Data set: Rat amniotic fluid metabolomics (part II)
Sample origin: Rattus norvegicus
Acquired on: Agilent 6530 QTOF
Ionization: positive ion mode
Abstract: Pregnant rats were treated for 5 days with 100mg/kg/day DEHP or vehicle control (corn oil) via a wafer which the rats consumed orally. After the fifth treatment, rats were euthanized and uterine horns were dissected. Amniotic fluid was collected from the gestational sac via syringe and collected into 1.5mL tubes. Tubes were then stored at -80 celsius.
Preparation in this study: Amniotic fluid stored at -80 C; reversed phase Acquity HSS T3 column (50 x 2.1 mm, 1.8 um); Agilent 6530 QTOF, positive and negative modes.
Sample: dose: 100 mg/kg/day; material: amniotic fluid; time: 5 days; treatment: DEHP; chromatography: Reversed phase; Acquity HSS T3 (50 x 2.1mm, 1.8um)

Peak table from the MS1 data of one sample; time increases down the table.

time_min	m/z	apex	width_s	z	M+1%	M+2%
21.88	392.313	2.8e3	6	-	-	-
21.88	625.389	1.9e3	3	-	-	-
21.89	97.970	5.2e3	199	-	-	-
21.89	313.159	3.8e3	5	-	-	-
21.89	431.315	2.5e3	4	-	-	-
21.89	604.387	1.9e3	4	1	55	-
21.89	453.295	1.8e3	5	-	-	-
21.89	230.124	1.6e3	7	-	-	-
21.90	443.299	6.7e3	6	1	30	-
21.90	515.279	4.5e3	4	-	-	-
21.90	297.238	4.3e3	11	-	-	-
21.90	275.628	1.9e3	7	-	-	-
21.90	253.145	1.7e3	6	-	-	-
21.91	351.253	2.8e3	10	-	-	-
21.91	338.248	2.1e3	7	-	-	-
21.92	147.952	2.6e3	13	-	-	-
21.92	263.201	2.3e3	6	-	-	-
21.93	338.253	1.9e3	8	-	-	-
21.94	353.265	6.5e3	7	1	22	-
21.94	144.982	4.1e3	3	-	-	-
21.94	112.987	2.2e3	59	-	-	-
21.94	269.219	1.7e3	4	-	-	-
21.95	280.154	4.0e3	4	-	-	-
21.95	144.065	2.3e3	6	-	-	-
21.95	369.246	2.0e3	5	1	36	-
21.95	368.258	1.7e3	8	-	-	-
21.95	455.314	5.7e3	3	1	35	-
21.95	542.322	4.2e3	4	1	35	-
21.95	488.325	2.7e3	6	1	40	-
21.95	401.259	2.0e3	17	-	-	-
21.96	201.635	1.8e3	4	-	-	-
21.96	365.255	1.8e3	5	-	-	-
21.97	260.639	4.8e3	3	-	-	-
21.97	482.328	4.4e3	2	-	-	-
21.97	394.332	4.1e3	4	-	-	-
21.97	300.634	3.3e3	3	-	-	-
21.97	607.324	2.4e3	4	1	42	-
21.97	546.354	2.4e3	3	-	-	-
21.97	628.293	2.3e3	2	-	-	-
21.98	343.191	7.7e3	4	-	-	-
21.98	531.351	5.8e3	5	1	31	-
21.98	303.647	4.3e3	3	-	-	-
21.98	568.338	3.9e3	4	1	42	-
21.98	327.247	3.7e3	2	-	-	-
21.98	333.625	2.1e3	4	-	-	-
21.98	279.225	2.0e3	11	-	-	-
21.98	590.324	1.9e3	3	1	53	-
21.98	382.268	1.7e3	4	-	-	-
21.99	301.140	1.8e3	8	-	-	-
22.00	309.220	8.4e3	5	-	-	-
22.00	447.263	7.0e3	6	1	28	-
22.00	201.132	6.5e3	5	-	-	-
22.00	195.123	5.4e3	5	-	-	-
22.00	380.334	5.0e3	4	1	30	-
22.00	524.275	3.1e3	3	-	-	-
22.00	548.277	2.6e3	3	1	46	-
22.01	158.012	7.0e3	434	-	-	-
22.01	575.374	2.3e3	3	-	-	-
22.02	331.225	5.1e3	5	-	-	-
22.02	279.220	2.0e3	6	-	-	-
22.02	382.274	1.8e3	10	-	-	-
22.02	139.052	1.7e3	4	-	-	-
22.02	325.241	1.7e3	6	-	-	-
22.03	255.230	2.1e3	11	-	-	-
22.03	481.262	2.0e3	5	-	-	-
22.03	445.289	1.9e3	7	-	-	-
22.04	169.106	5.9e3	4	2	32	-
22.04	299.258	5.6e3	8	-	-	-
22.04	282.254	3.2e3	4	-	-	-
22.04	291.227	2.7e3	12	-	-	-
22.04	161.108	1.9e3	15	-	-	-
22.04	383.241	1.8e3	5	-	-	-
22.04	296.220	1.7e3	8	-	-	-
22.04	344.312	1.7e3	7	-	-	-
22.05	144.980	5.0e3	7	-	-	-
22.05	117.959	1.9e3	7	-	-	-
22.05	253.148	1.9e3	5	-	-	-
22.05	283.176	7.5e3	3	-	-	-
22.05	489.315	3.6e3	5	1	35	-
22.05	378.231	2.6e3	3	-	-	-
22.05	228.233	1.8e3	3	-	-	-
22.06	353.253	3.1e3	5	-	-	-
22.06	308.229	2.7e3	7	-	-	-
22.07	375.253	7.1e3	4	1	25	14
22.07	459.329	5.7e3	5	-	-	-
22.08	375.250	6.4e3	6	1	28	16
22.08	380.250	6.2e3	8	-	-	-
22.08	604.292	4.1e3	3	-	-	-
22.08	190.628	3.5e3	7	2	33	-
22.08	533.343	3.1e3	4	-	-	-
22.08	441.282	1.9e3	4	-	-	-
22.09	299.635	7.9e3	4	2	39	-
22.09	556.442	7.4e3	5	1	38	-
22.09	301.631	6.9e3	4	1	21	-
22.09	333.625	6.2e3	5	2	35	-
22.09	288.633	5.0e3	4	-	-	-
22.09	429.777	3.8e3	3	-	-	-
22.09	287.634	3.6e3	3	-	-	-
22.09	396.213	3.5e3	7	-	-	-
22.09	539.313	3.3e3	6	-	-	-
22.09	440.773	3.3e3	4	-	-	-
22.09	321.623	3.1e3	3	-	-	-
22.09	529.294	3.0e3	4	-	-	-
22.09	605.295	2.9e3	3	-	-	-
22.09	570.326	2.3e3	3	-	-	-
22.09	618.262	2.3e3	4	-	-	-
22.09	388.528	2.3e3	3	3	67	-
22.09	572.301	2.2e3	3	-	-	-
22.09	400.216	2.1e3	2	-	-	-
22.09	571.311	1.8e3	4	-	-	-
22.09	602.274	1.6e3	3	-	-	-
22.10	539.413	6.8e3	4	1	35	-
22.10	623.368	6.5e3	5	1	46	-
22.10	333.622	6.3e3	5	2	35	-
22.10	624.280	5.7e3	3	-	-	-
22.10	575.313	4.4e3	3	-	-	-
22.10	634.310	4.4e3	3	1	36	-
22.10	582.296	4.4e3	2	-	-	-
22.10	299.136	3.5e3	2	-	-	-
22.10	600.271	3.5e3	3	-	-	-
22.10	340.228	2.9e3	7	-	-	-
22.10	397.261	2.1e3	4	-	-	-
22.10	500.280	1.8e3	4	-	-	-
22.10	577.365	1.8e3	6	-	-	-
22.10	185.145	1.8e3	3	-	-	-
22.10	478.293	6.5e3	3	-	-	-
22.10	554.289	5.6e3	3	2	57	-
22.10	530.294	4.2e3	3	2	44	-
22.10	542.788	4.0e3	3	-	-	-
22.10	258.625	3.6e3	3	2	32	-
22.10	390.298	3.0e3	3	-	-	-
22.10	479.290	2.5e3	4	-	-	-
22.10	265.251	2.4e3	6	-	-	-
22.10	371.230	2.3e3	7	-	-	-
22.11	235.205	5.9e3	4	-	-	-
22.11	547.374	4.0e3	5	-	-	-
22.11	525.287	3.7e3	9	-	-	-
22.11	540.250	3.5e3	4	-	-	-
22.11	549.286	3.5e3	3	-	-	-
22.11	62.061	3.3e3	3	-	-	-
22.11	487.326	3.3e3	3	-	-	-
22.11	600.467	3.0e3	5	1	42	-
22.11	420.756	2.7e3	3	-	-	-
22.11	539.814	2.1e3	3	-	-	-
22.11	667.391	2.1e3	5	1	48	-
22.11	497.198	2.0e3	3	-	-	-
22.11	576.284	2.0e3	3	-	-	-
22.11	157.592	2.0e3	4	-	-	-
22.12	398.220	4.4e3	6	-	-	-
22.12	399.356	3.6e3	3	-	-	-
22.12	284.268	3.0e3	5	-	-	-
22.12	400.224	2.4e3	4	-	-	-
22.12	583.434	2.2e3	5	-	-	-
22.12	345.234	1.8e3	5	-	-	-
22.12	377.178	1.7e3	2	-	-	-
22.12	644.491	1.7e3	6	-	-	-
22.13	649.449	8.5e3	4	1	36	-
22.13	276.634	3.1e3	3	-	-	-
22.13	140.069	2.6e3	32	-	-	-
22.13	282.252	1.8e3	7	-	-	-
22.13	349.237	1.8e3	3	-	-	-
22.13	518.788	1.7e3	3	-	-	-
22.13	251.201	1.7e3	6	-	-	-
22.13	383.246	1.7e3	9	-	-	-
22.14	467.244	7.0e3	3	1	33	-
22.14	333.249	5.6e3	3	-	-	-
22.14	309.624	3.7e3	3	-	-	-
22.14	693.477	2.7e3	4	-	-	-
22.14	369.251	2.3e3	9	-	-	-
22.14	145.078	2.0e3	5	-	-	-
22.15	454.294	4.3e3	3	-	-	-
22.15	246.624	3.3e3	3	-	-	-
22.15	144.066	2.7e3	3	-	-	-
22.15	326.238	2.1e3	2	-	-	-
22.15	300.237	1.9e3	7	-	-	-
22.15	319.229	3.7e3	8	-	-	-
22.15	279.227	1.7e3	9	-	-	-
22.15	283.635	1.7e3	3	-	-	-
22.16	350.302	6.1e3	7	-	-	-
22.16	295.213	2.8e3	12	-	-	-
22.16	253.152	2.4e3	5	-	-	-
22.16	382.268	2.3e3	20	-	-	-
22.16	171.104	2.0e3	4	-	-	-
22.17	193.124	2.2e3	15	-	-	-
22.17	386.397	1.9e3	3	-	-	-
22.18	337.257	8.0e3	7	-	-	-
22.18	214.918	5.1e3	10	-	-	-
22.18	144.980	5.0e3	9	-	-	-
22.18	253.147	2.4e3	6	-	-	-
22.18	151.038	2.1e3	6	-	-	-
22.18	279.224	2.1e3	3	-	-	-
22.18	117.958	1.9e3	6	-	-	-
22.19	351.265	3.4e3	3	-	-	-
22.19	92.474	2.8e3	9	-	-	-
22.19	251.050	2.1e3	3	-	-	-
22.19	408.232	2.0e3	2	-	-	-
22.20	367.240	2.6e3	7	-	-	-
22.20	293.219	2.6e3	4	-	-	-
22.20	211.933	2.5e3	82	-	-	-
22.20	253.212	2.4e3	4	-	-	-
